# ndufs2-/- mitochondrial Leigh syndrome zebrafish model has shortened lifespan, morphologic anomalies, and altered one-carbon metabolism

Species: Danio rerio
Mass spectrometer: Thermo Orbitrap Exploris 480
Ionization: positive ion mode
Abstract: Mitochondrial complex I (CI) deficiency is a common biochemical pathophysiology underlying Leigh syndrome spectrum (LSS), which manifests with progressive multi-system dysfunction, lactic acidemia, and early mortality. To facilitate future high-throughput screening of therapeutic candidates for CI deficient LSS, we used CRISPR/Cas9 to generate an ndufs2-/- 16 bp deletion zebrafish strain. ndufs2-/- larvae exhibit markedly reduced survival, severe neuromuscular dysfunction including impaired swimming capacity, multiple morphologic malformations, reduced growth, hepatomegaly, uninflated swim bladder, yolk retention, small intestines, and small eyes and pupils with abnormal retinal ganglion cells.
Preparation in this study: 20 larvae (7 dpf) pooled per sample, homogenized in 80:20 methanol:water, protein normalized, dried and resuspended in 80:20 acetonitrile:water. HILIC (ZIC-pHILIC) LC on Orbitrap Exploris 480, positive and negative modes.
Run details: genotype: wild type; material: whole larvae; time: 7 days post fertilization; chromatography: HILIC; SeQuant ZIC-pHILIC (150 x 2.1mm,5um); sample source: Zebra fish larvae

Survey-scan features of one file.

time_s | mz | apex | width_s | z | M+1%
87 | 549.375 | 3.9e5 | 26 | - | -
87 | 218.139 | 3.7e5 | 6 | - | -
87 | 540.378 | 3.5e5 | 26 | - | -
87 | 131.163 | 2.3e5 | 11 | - | -
89 | 217.105 | 1.3e6 | 9 | - | -
89 | 1005.690 | 1.1e6 | 20 | 1 | 58
89 | 317.244 | 1.1e6 | 16 | - | -
89 | 1007.612 | 8.2e5 | 16 | - | -
89 | 300.290 | 7.7e5 | 30 | - | -
89 | 509.344 | 7.6e5 | 31 | - | -
89 | 482.312 | 6.7e5 | 11 | - | -
89 | 1021.627 | 6.0e5 | 11 | 1 | 49
89 | 947.648 | 5.8e5 | 20 | 1 | 61
89 | 524.385 | 5.5e5 | 34 | - | -
89 | 479.333 | 4.3e5 | 11 | - | -
89 | 588.366 | 4.2e5 | 17 | - | -
89 | 310.275 | 3.6e5 | 20 | - | -
89 | 556.371 | 3.6e5 | 11 | - | -
89 | 714.452 | 2.9e5 | 21 | - | -
89 | 776.618 | 2.8e5 | 7 | - | -
89 | 398.327 | 2.3e5 | 9 | - | -
90 | 198.053 | 1.3e6 | 8 | - | -
90 | 949.627 | 1.1e6 | 20 | - | -
90 | 212.150 | 1.1e6 | 10 | - | -
90 | 554.394 | 9.7e5 | 23 | - | -
90 | 920.620 | 7.3e5 | 20 | - | -
90 | 508.377 | 7.0e5 | 24 | - | -
90 | 233.079 | 6.6e5 | 7 | - | -
90 | 376.227 | 5.6e5 | 14 | - | -
90 | 274.275 | 5.5e5 | 43 | - | -
90 | 933.632 | 5.3e5 | 17 | 1 | 53
90 | 506.360 | 5.1e5 | 40 | - | -
90 | 222.053 | 4.4e5 | 6 | - | -
90 | 1056.680 | 4.2e5 | 13 | - | -
90 | 468.337 | 3.4e5 | 17 | - | -
90 | 507.328 | 3.2e5 | 29 | - | -
90 | 999.642 | 2.8e5 | 10 | - | -
92 | 482.314 | 7.0e5 | 26 | - | -
92 | 156.139 | 4.8e5 | 20 | - | -
92 | 508.283 | 4.2e5 | 26 | - | -
